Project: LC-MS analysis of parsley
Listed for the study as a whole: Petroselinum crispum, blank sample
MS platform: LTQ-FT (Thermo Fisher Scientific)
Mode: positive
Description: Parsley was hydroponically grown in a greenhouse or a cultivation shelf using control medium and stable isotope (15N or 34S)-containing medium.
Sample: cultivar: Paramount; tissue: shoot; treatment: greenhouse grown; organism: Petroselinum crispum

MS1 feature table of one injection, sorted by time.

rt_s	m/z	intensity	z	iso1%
722	480.4444	7.2e4	-	-
722	690.6313	7.0e4	-	-
722	1127.6420	6.7e4	-	-
722	1125.8757	6.1e4	-	-
722	418.1548	4.4e4	-	-
722	519.5876	3.7e4	-	-
724	388.1442	8.8e4	-	-
724	504.1551	7.0e4	-	-
724	334.8690	3.7e4	-	-
724	482.4255	3.4e4	-	-
726	328.1234	8.1e4	-	-
726	358.1338	3.3e4	-	-
728	650.0213	8.3e4	-	-
728	480.4546	6.9e4	-	-
728	219.0262	3.5e4	-	-
730	221.0412	7.5e4	1	22
730	309.1289	6.7e4	-	-
735	520.1865	4.3e4	-	-
735	850.0361	3.9e4	-	-
737	362.1651	8.3e4	-	-
737	242.1229	5.9e4	-	-
737	200.1121	5.3e4	-	-
737	581.6292	3.0e4	-	-
737	920.8550	2.9e4	-	-
737	346.1412	2.9e4	-	-
739	650.0309	8.7e4	-	-
739	736.6991	6.7e4	-	-
739	413.1050	5.5e4	-	-
739	266.1231	5.3e4	-	-
739	789.3141	3.2e4	-	-
741	200.1128	8.0e4	-	-
741	650.0114	6.8e4	-	-
741	690.6369	4.8e4	-	-
741	480.4435	4.8e4	-	-
741	360.1494	4.5e4	-	-
741	184.0889	4.5e4	-	-
741	757.2361	3.7e4	-	-
741	281.0629	3.3e4	-	-
741	755.2205	3.1e4	-	-
741	363.1490	2.9e4	-	-
743	727.2255	8.6e4	1	28
743	706.2967	4.4e4	-	-
744	526.2253	5.9e4	-	-
744	581.6202	5.7e4	-	-
744	613.9259	4.5e4	-	-
744	650.0437	3.8e4	-	-
746	866.3334	9.4e4	1	44
746	725.2103	8.1e4	1	30
746	581.6135	7.1e4	-	-
746	704.2808	4.2e4	-	-
748	219.0263	5.4e4	-	-
748	219.0256	4.9e4	-	-
748	552.5203	4.3e4	-	-
748	204.0865	4.3e4	-	-
748	249.0370	4.2e4	-	-
748	545.1471	3.8e4	-	-
748	526.1917	3.6e4	-	-
748	386.1650	3.2e4	-	-
748	638.2132	3.1e4	-	-
750	649.2178	1.4e5	1	20
750	1026.3698	8.9e4	1	34
750	669.2440	8.3e4	1	30
750	723.1943	7.8e4	-	-
750	487.1653	7.1e4	1	26
750	864.3174	6.7e4	1	55
750	705.1841	4.6e4	-	-
750	384.0978	3.9e4	-	-
750	684.2544	3.5e4	1	40
750	702.2655	3.2e4	-	-
752	505.1759	1.3e5	1	22
752	885.2467	1.1e5	1	35
752	343.1232	1.1e5	-	-
752	480.4471	5.4e4	-	-
752	736.6731	4.9e4	-	-
752	1381.2335	4.5e4	-	-
752	552.5113	4.5e4	-	-
752	441.0997	3.9e4	-	-
752	442.0123	3.5e4	-	-
752	409.2700	3.1e4	-	-
754	681.2296	8.3e4	1	28
754	353.0839	8.0e4	1	19
754	651.2444	3.9e4	1	30
754	462.1811	2.8e4	-	-
756	659.2595	7.8e4	1	34
757	315.1283	8.7e4	-	-
757	857.2519	4.2e4	1	27
759	353.0840	1.1e5	1	14
759	332.1547	5.5e4	-	-
759	629.2493	4.2e4	-	-
759	1189.4315	3.7e4	1	51
759	695.1993	2.9e4	-	-
763	650.0006	4.8e4	-	-
767	351.0684	7.8e4	-	-
767	323.0736	5.1e4	-	-
767	473.1972	4.9e4	-	-
767	665.2606	4.6e4	1	22
767	330.1392	4.3e4	-	-
769	693.1837	6.6e4	-	-
769	672.2547	3.8e4	-	-
769	665.1891	3.2e4	1	32
770	519.1775	6.0e4	-	-
770	446.1864	4.0e4	-	-
772	618.2344	1.2e5	1	20
772	581.6098	5.9e4	-	-
772	526.2199	5.2e4	-	-
772	783.2157	3.8e4	-	-
772	1066.3126	3.5e4	-	-
772	295.1021	3.4e4	-	-
772	285.1178	2.7e4	-	-
774	276.1189	1.2e5	-	-
774	476.1967	3.1e4	-	-
775	361.1530	1.0e5	-	-
775	526.1912	5.8e4	-	-
775	480.4370	4.0e4	-	-
775	690.6214	3.6e4	-	-
775	325.1057	3.3e4	-	-
777	342.1392	1.2e5	1	13
777	705.1845	8.7e4	-	-
777	847.2918	5.1e4	-	-
777	383.0772	4.9e4	-	-
777	344.1263	4.8e4	-	-
779	363.0686	1.0e5	-	-
779	526.2116	6.3e4	-	-
779	666.2449	5.3e4	1	28
779	325.1073	5.2e4	-	-
779	480.4548	4.8e4	-	-
779	307.1020	4.1e4	-	-
779	736.6983	3.6e4	-	-
779	384.1497	3.3e4	-	-
779	581.6185	3.0e4	-	-
779	526.2270	2.8e4	-	-
781	289.0916	1.1e5	-	-
781	1027.3554	6.7e4	-	-
781	613.8965	5.3e4	-	-
781	811.2706	4.8e4	1	49
781	1369.4702	4.0e4	1	48
781	850.0111	3.1e4	-	-
783	581.5761	6.0e4	-	-
783	649.9996	5.6e4	-	-
783	361.1337	4.6e4	-	-
783	613.8859	4.5e4	-	-
783	523.1867	4.3e4	-	-
783	736.6557	3.9e4	-	-
783	307.1023	3.8e4	-	-
783	829.2821	3.5e4	-	-
783	552.5003	3.4e4	-	-
785	525.1215	8.8e4	1	20
785	687.1739	5.5e4	-	-
785	1198.9127	3.0e4	2	75
785	649.2003	3.0e4	-	-
785	388.1810	2.7e4	-	-
786	342.1392	1.2e5	-	-
786	504.1922	9.4e4	1	32
786	649.9892	2.9e4	-	-
788	684.2551	8.4e4	1	27
788	867.2369	3.2e4	-	-
788	706.1880	3.0e4	-	-
790	544.1353	4.5e4	-	-
790	1381.2175	3.7e4	-	-
790	736.6736	3.5e4	-	-
790	690.6334	3.3e4	-	-
790	1026.3702	2.9e4	-	-
792	593.1919	1.0e5	1	21
792	489.1923	8.7e4	1	19
792	1386.4962	3.4e4	1	62
796	1044.3821	1.2e5	1	44
796	1065.3103	8.0e4	-	-
796	526.1951	5.2e4	-	-
796	480.4397	3.7e4	-	-
796	1407.4248	3.3e4	1	42
797	581.5831	5.5e4	-	-
797	783.2156	4.5e4	-	-
799	864.3179	6.0e4	1	37
799	193.0697	3.2e4	-	-
799	1206.4336	3.0e4	1	52
801	385.1330	6.1e4	-	-
803	183.0863	8.6e4	-	-
804	613.9041	3.8e4	-	-
806	242.0869	1.1e5	1	10
806	581.5993	5.1e4	-	-
806	650.0246	4.8e4	-	-
806	231.0262	3.6e4	-	-
806	552.5232	2.9e4	-	-
810	234.0971	8.2e4	-	-
810	526.2005	6.7e4	-	-
810	650.0077	6.4e4	-	-
810	480.4457	4.8e4	-	-
810	736.6730	4.5e4	-	-
810	690.6315	3.9e4	-	-
810	552.5071	3.8e4	-	-
810	210.0972	3.4e4	-	-
810	442.0096	3.1e4	-	-
812	630.1081	5.7e4	1	14
812	231.0265	4.0e4	-	-
812	225.0603	3.8e4	-	-
814	581.5741	6.3e4	-	-
814	526.1882	5.9e4	-	-
814	649.9932	5.8e4	-	-
814	613.8838	5.0e4	-	-
814	736.6512	4.4e4	-	-
814	480.4338	4.4e4	-	-
814	690.6168	4.0e4	-	-
814	552.4965	3.8e4	-	-
814	265.0142	3.1e4	-	-
814	644.0867	3.0e4	-	-
816	207.0491	5.0e4	-	-
816	1381.2233	3.9e4	-	-
816	338.1077	3.8e4	-	-
816	1104.9926	2.8e4	-	-
817	272.0875	1.3e5	-	-
817	358.0799	4.5e4	-	-
817	225.0598	3.3e4	-	-
817	442.0140	3.3e4	-	-
819	526.1789	5.2e4	-	-
821	487.0689	7.3e4	-	-
821	225.0604	5.2e4	-	-
821	581.6058	4.0e4	-	-
823	207.0497	8.6e4	-	-
823	581.5929	8.0e4	-	-
823	526.2065	7.2e4	-	-
823	381.0479	2.8e4	-	-
825	480.4507	6.4e4	-	-
825	850.0113	3.4e4	-	-
825	356.4665	3.3e4	-	-
826	228.1071	5.4e4	-	-
826	580.1534	3.9e4	1	25
829	885.2462	4.5e4	1	37
829	753.2049	3.0e4	-	-
829	473.0892	2.9e4	-	-
831	864.3180	8.4e4	-	-
831	459.1105	7.1e4	-	-
831	480.4620	4.8e4	-	-
831	206.1021	4.1e4	-	-
832	622.2180	1.3e5	-	-
832	641.2487	9.3e4	-	-
832	329.1439	8.2e4	-	-
832	643.1466	6.9e4	-	-
832	685.2386	6.4e4	-	-
832	234.0971	6.0e4	-	-
832	1026.3697	5.9e4	-	-
832	346.1703	4.1e4	-	-
832	658.2753	3.3e4	-	-
832	330.1394	3.2e4	-	-
832	587.1815	2.9e4	-	-
834	613.9204	6.9e4	-	-
834	736.6997	6.3e4	-	-
834	137.0804	3.5e4	-	-
836	340.1599	1.2e5	-	-
836	645.1632	8.2e4	-	-
836	621.1865	8.1e4	-	-
836	581.5873	7.4e4	-	-
836	638.2126	7.3e4	-	-
836	662.2130	5.9e4	-	-
836	480.4437	5.1e4	-	-
836	552.5059	3.7e4	-	-
836	659.1420	3.7e4	-	-
836	431.1754	3.0e4	-	-
836	270.1181	2.9e4	-	-
837	738.2663	1.3e5	-	-
837	613.9291	1.1e5	-	-
837	354.1392	9.8e4	-	-
837	736.7107	9.8e4	-	-
837	690.6672	8.9e4	-	-
837	548.2540	8.4e4	-	-
837	552.5385	8.3e4	-	-
837	442.0342	8.1e4	-	-
837	567.2485	8.1e4	-	-
837	850.0460	7.4e4	-	-
837	334.8753	6.8e4	-	-
837	502.3071	6.4e4	-	-
837	400.1808	6.3e4	-	-
837	356.4793	6.2e4	-	-
837	622.2543	5.9e4	-	-
837	637.2179	5.6e4	-	-
837	381.0628	5.2e4	-	-
837	674.4839	4.5e4	-	-
837	480.8130	3.8e4	-	-
837	315.7399	3.5e4	-	-
837	334.8642	3.5e4	-	-
837	516.7267	3.3e4	-	-
837	518.0909	3.1e4	-	-
837	561.6346	3.0e4	-	-
837	621.2222	2.9e4	-	-
837	472.2017	2.8e4	-	-
837	517.5937	2.8e4	-	-
837	425.0301	2.8e4	-	-
839	964.8272	1.4e5	-	-
839	614.7407	1.3e5	-	-
839	562.9526	1.3e5	-	-
839	967.4215	1.3e5	-	-
839	613.9119	1.3e5	-	-
839	962.2467	1.3e5	-	-
839	914.2901	1.2e5	1	30
839	928.2693	1.2e5	-	-
839	1120.6135	1.2e5	-	-
839	517.7179	1.2e5	-	-
839	736.6898	1.1e5	-	-
839	959.6801	1.1e5	-	-
839	480.4564	1.1e5	-	-
839	612.6470	1.0e5	-	-
839	519.2122	1.0e5	1	34
839	690.6483	1.0e5	-	-
839	747.0895	9.8e4	-	-
839	762.2643	9.6e4	-	-
839	1124.1153	9.5e4	-	-
839	310.1493	9.5e4	-	-
839	380.1660	9.4e4	-	-
839	481.1347	9.4e4	-	-
839	677.0225	9.2e4	-	-
839	748.6440	9.2e4	-	-
839	561.1963	9.1e4	-	-
839	570.1706	9.1e4	-	-
839	482.1071	9.0e4	-	-
839	560.3223	8.9e4	-	-
839	1122.3612	8.4e4	-	-
839	518.8378	8.2e4	-	-
839	552.5230	8.1e4	-	-
839	1127.6383	7.9e4	-	-
839	673.2219	7.9e4	-	-
839	338.1443	7.8e4	-	-
839	845.0781	7.6e4	-	-
839	294.1181	7.6e4	-	-
839	526.2033	7.5e4	-	-
839	675.7508	7.5e4	-	-
839	518.4640	7.4e4	-	-
839	442.0228	7.3e4	-	-
839	409.2926	7.3e4	-	-
839	1125.8737	6.9e4	-	-
839	560.1813	6.8e4	-	-
839	324.1286	6.8e4	-	-
839	409.2794	6.7e4	-	-
839	483.0728	6.6e4	-	-
839	340.1231	6.0e4	-	-
839	1348.9211	5.8e4	-	-
839	400.2172	5.8e4	-	-
839	789.3074	5.7e4	-	-
839	920.8512	5.3e4	-	-
839	966.1217	5.3e4	-	-
839	310.1130	5.3e4	-	-
839	610.5677	5.3e4	-	-
839	356.4705	5.3e4	-	-
839	426.1964	5.2e4	-	-
839	546.2014	5.1e4	-	-
839	1343.8842	5.1e4	-	-
839	519.5871	5.0e4	2	61
839	381.0561	4.9e4	-	-
839	722.2698	4.9e4	-	-
839	502.2945	4.8e4	-	-
839	615.7926	4.8e4	-	-
839	1129.4089	4.5e4	-	-
839	481.7788	4.5e4	-	-
839	482.4247	4.4e4	-	-
839	334.8670	4.2e4	-	-
839	564.7200	4.2e4	-	-
839	315.7303	4.2e4	-	-
839	840.1448	4.1e4	-	-
839	615.1737	4.1e4	-	-
839	577.2329	4.0e4	-	-
839	562.5123	4.0e4	-	-
839	242.1233	3.9e4	-	-
839	520.3386	3.9e4	-	-
839	368.1546	3.8e4	-	-
839	312.1650	3.7e4	-	-
839	671.9647	3.6e4	-	-
839	542.1707	3.5e4	-	-
839	480.1711	3.5e4	-	-
839	517.3457	3.5e4	-	-
839	444.2065	3.3e4	-	-
839	448.2605	3.1e4	-	-
839	844.0865	3.0e4	-	-
839	611.6057	2.8e4	-	-
840	613.9393	1.4e5	-	-
840	736.7227	1.3e5	-	-
840	750.2054	1.3e5	-	-
840	574.1544	1.2e5	-	-
840	356.1911	1.2e5	-	-
840	552.5471	1.1e5	-	-
840	516.9740	1.0e5	-	-
840	562.0730	8.7e4	-	-
840	252.1076	7.7e4	-	-
840	847.0679	7.5e4	-	-
840	300.1648	7.5e4	-	-
840	846.0721	7.2e4	-	-
840	563.8347	6.6e4	-	-
840	576.2062	6.1e4	-	-
840	381.0697	6.1e4	-	-
840	839.1651	5.9e4	-	-
840	789.3350	5.6e4	-	-
840	841.1271	5.6e4	-	-
840	483.7222	5.4e4	-	-
840	520.7151	5.3e4	-	-
840	750.1865	5.2e4	-	-
840	482.1016	5.2e4	-	-
840	450.5055	5.0e4	-	-
840	480.4917	4.9e4	-	-
840	613.1590	4.8e4	-	-
840	479.8512	4.7e4	-	-
840	613.6922	4.7e4	-	-
840	1353.9995	4.6e4	-	-
840	559.4511	4.5e4	-	-
